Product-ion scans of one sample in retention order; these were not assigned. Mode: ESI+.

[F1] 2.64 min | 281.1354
136.068,0.10;
151.118,0.10;
167.077,0.10;
167.118,0.10;
179.035,0.11;
186.082,0.11;
200.071,0.13;
215.024,0.12;
225.154,0.10;
251.128,0.17;
265.136,0.16;
266.149,0.23;
279.117,0.13;
281.135,1.00

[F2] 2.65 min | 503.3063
87.042,0.10;
89.061,0.56;
133.085,1.00;
177.110,0.61;
178.116,0.10;
181.047,0.11;
221.138,0.23;
261.104,0.09;
265.169,0.11;
289.101,0.09;
337.104,0.09;
415.253,0.14;
501.251,0.09;
503.309,0.94

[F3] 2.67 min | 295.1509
77.898,0.10;
81.070,0.10;
127.008,0.10;
145.020,0.10;
152.041,0.09;
170.069,0.09;
202.112,0.11;
233.025,0.10;
233.096,0.17;
237.095,0.11;
238.944,0.09;
285.147,0.10;
293.182,0.14;
295.150,1.00

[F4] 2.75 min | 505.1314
181.052,0.14;
209.154,0.06;
215.018,0.06;
263.093,0.06;
267.174,0.07;
297.165,0.07;
323.129,0.07;
337.064,0.06;
337.101,0.15;
356.667,0.06;
365.140,0.07;
396.149,0.06;
418.129,0.08;
505.130,1.00

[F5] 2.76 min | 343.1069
105.033,0.30;
106.034,0.06;
140.048,0.07;
159.020,0.04;
163.074,1.00;
164.077,0.07;
181.049,0.38;
267.154,0.04;
325.094,0.07;
341.192,0.11

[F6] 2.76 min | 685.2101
241.077,0.07;
273.110,0.08;
319.653,0.07;
348.137,0.08;
365.080,0.07;
367.164,0.12;
369.224,0.15;
371.136,0.08;
432.201,0.07;
677.271,0.11;
683.074,0.07;
683.165,0.12;
683.257,0.08;
685.209,1.00

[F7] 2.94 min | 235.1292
93.071,0.04;
105.042,0.07;
123.042,0.22;
129.067,0.04;
130.977,0.04;
135.074,0.04;
151.070,0.04;
160.046,0.05;
173.054,0.09;
181.036,0.04;
189.094,0.04;
218.086,0.05;
220.071,0.05;
235.129,1.00

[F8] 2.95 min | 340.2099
80.055,0.12;
89.060,0.55;
105.034,0.07;
111.071,0.08;
124.078,0.12;
133.084,0.38;
146.092,0.08;
155.098,0.12;
163.075,0.50;
167.080,0.06;
177.109,0.22;
221.139,0.13;
245.069,0.08;
338.108,1.00

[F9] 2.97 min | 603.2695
209.048,0.08;
227.059,0.12;
245.070,0.28;
246.075,0.07;
263.081,0.44;
291.117,0.04;
415.163,1.00;
416.167,0.33;
417.172,0.04;
433.180,0.05

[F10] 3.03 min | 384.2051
87.043,0.07;
109.103,0.05;
144.078,0.08;
151.086,0.05;
191.070,0.07;
255.129,0.06;
258.132,0.06;
303.085,0.07;
329.683,0.05;
373.207,0.07;
381.713,0.06;
382.099,0.05;
382.223,0.06;
384.205,1.00

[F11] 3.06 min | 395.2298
89.061,0.50;
102.067,0.23;
124.081,0.16;
133.085,1.00;
144.077,0.38;
164.078,0.19;
166.090,0.63;
177.112,0.52;
188.104,0.39;
221.137,0.20;
232.133,0.20;
262.157,0.33;
272.131,0.24;
393.184,0.16

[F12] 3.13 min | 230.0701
105.033,0.58;
106.036,0.07;
145.016,0.04;
149.059,0.15;
150.063,0.14;
160.990,0.07;
163.027,0.08;
179.001,0.14;
181.039,0.05;
197.011,0.26;
207.056,0.07;
215.023,0.36;
225.062,0.05;
230.070,1.00

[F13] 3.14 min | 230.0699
105.033,0.51;
106.037,0.07;
149.059,0.17;
150.063,0.10;
160.991,0.05;
163.027,0.05;
179.001,0.13;
181.037,0.07;
197.012,0.21;
207.053,0.07;
212.100,0.03;
215.022,0.29;
225.063,0.07;
230.070,1.00

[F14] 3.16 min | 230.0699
105.033,0.55;
106.036,0.07;
149.059,0.12;
150.063,0.11;
160.991,0.04;
163.027,0.08;
179.003,0.09;
181.038,0.08;
197.012,0.22;
207.053,0.05;
215.022,0.35;
216.028,0.04;
225.065,0.06;
230.071,1.00

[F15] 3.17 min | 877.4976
89.061,0.03;
181.048,0.02;
208.130,0.02;
239.071,0.02;
283.042,0.02;
307.705,0.02;
353.215,0.02;
470.149,0.02;
663.242,0.02;
664.222,0.02;
822.910,0.02;
873.565,0.03;
875.230,0.02;
877.499,1.00

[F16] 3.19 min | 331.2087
105.033,0.04;
149.059,0.47;
151.120,0.03;
163.024,0.04;
211.093,0.03;
215.018,0.05;
223.094,0.03;
225.111,0.03;
230.071,0.16;
231.083,0.03;
255.113,0.05;
329.147,0.05;
329.194,0.10;
331.209,1.00

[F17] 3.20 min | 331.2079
105.032,0.04;
149.059,0.76;
150.061,0.15;
160.989,0.06;
165.050,0.05;
167.114,0.04;
195.111,0.04;
197.013,0.04;
230.074,0.13;
249.076,0.03;
267.089,0.10;
329.151,0.04;
329.194,0.11;
331.209,1.00

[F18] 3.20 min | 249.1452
81.071,0.20;
135.115,0.16;
149.061,0.16;
151.071,0.16;
152.038,0.20;
171.047,0.23;
180.058,0.15;
181.007,0.15;
186.118,0.15;
197.001,0.15;
209.090,0.24;
216.102,0.16;
231.068,0.24;
249.149,1.00

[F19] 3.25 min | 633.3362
271.146,0.14;
285.167,0.14;
335.186,0.14;
337.107,0.17;
343.164,0.87;
344.172,1.00;
365.134,0.11;
421.152,0.12;
469.256,0.27;
608.319,0.11;
630.332,0.38;
630.832,0.11;
631.339,0.20;
633.344,0.72

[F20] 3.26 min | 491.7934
89.060,1.00;
124.082,0.54;
133.089,0.89;
144.075,0.66;
177.113,0.59;
188.103,0.57;
221.139,0.37;
232.137,0.59;
233.076,0.49;
249.144,0.37;
263.087,0.45;
346.127,0.43;
483.271,0.89;
483.784,0.42

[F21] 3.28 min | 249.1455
105.032,0.08;
109.026,0.04;
147.051,0.06;
149.049,0.04;
178.075,0.05;
191.094,0.05;
191.146,0.04;
197.013,0.09;
208.020,0.04;
210.108,0.05;
215.016,0.06;
233.079,0.05;
247.067,0.04;
249.143,1.00

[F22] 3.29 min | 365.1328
149.059,0.03;
167.071,0.02;
179.002,0.04;
197.013,0.05;
215.023,0.04;
219.019,0.02;
263.109,0.01;
307.148,0.02;
316.155,0.01;
327.126,0.01;
352.101,0.01;
363.173,0.05;
363.213,0.02;
365.136,1.00

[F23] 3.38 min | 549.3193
89.059,0.23;
133.087,0.19;
144.075,0.10;
166.090,0.06;
177.110,0.12;
188.103,0.15;
210.117,0.08;
221.137,0.08;
232.129,0.08;
233.077,0.13;
254.144,0.05;
337.104,1.00;
338.106,0.29;
546.841,0.06

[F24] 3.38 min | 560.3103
89.057,0.05;
133.085,0.10;
166.088,0.04;
177.115,0.07;
188.101,0.03;
337.102,0.05;
549.318,0.14;
549.818,0.05;
550.279,0.04;
557.292,0.07;
557.830,0.13;
558.304,0.06;
558.346,0.04;
560.310,1.00

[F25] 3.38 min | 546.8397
89.059,0.15;
133.085,0.14;
177.112,0.06;
188.102,0.05;
210.117,0.05;
221.138,0.06;
233.077,0.13;
337.061,0.04;
337.105,1.00;
338.106,0.16;
339.107,0.04

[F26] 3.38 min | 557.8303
89.060,0.61;
133.084,0.55;
177.111,0.46;
188.100,0.26;
223.038,0.21;
232.129,0.38;
254.145,0.40;
298.166,0.32;
546.834,0.27;
547.341,0.26;
549.327,0.49;
550.303,0.21;
555.186,0.27;
557.828,1.00

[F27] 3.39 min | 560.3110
89.059,0.09;
133.085,0.17;
166.091,0.07;
177.110,0.17;
221.135,0.08;
276.158,0.07;
337.111,0.10;
338.105,0.07;
353.204,0.08;
355.097,0.07;
557.306,0.16;
557.836,0.07;
558.340,0.13;
560.311,1.00

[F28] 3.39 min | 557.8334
89.058,1.00;
133.083,0.82;
149.058,0.23;
166.090,0.54;
177.114,0.76;
215.024,0.23;
221.151,0.38;
337.105,0.32;
341.094,0.23;
408.208,0.23;
546.851,0.25;
549.325,0.38;
555.191,0.42;
557.828,0.88

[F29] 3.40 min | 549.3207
89.061,0.04;
210.118,0.04;
233.079,0.12;
337.105,1.00;
338.107,0.18

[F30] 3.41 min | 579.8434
89.060,0.84;
124.081,0.15;
133.084,0.65;
166.094,0.21;
177.111,0.26;
188.103,0.17;
254.138,0.21;
277.101,0.19;
337.109,0.35;
338.112,0.18;
365.134,0.20;
568.849,0.18;
571.333,0.55;
579.843,1.00

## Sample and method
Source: Homo sapiens
MS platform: maXis
Material: feces
Study: Danone fermentation study
Tags: fecal, fermentation, fermented foods
Accession: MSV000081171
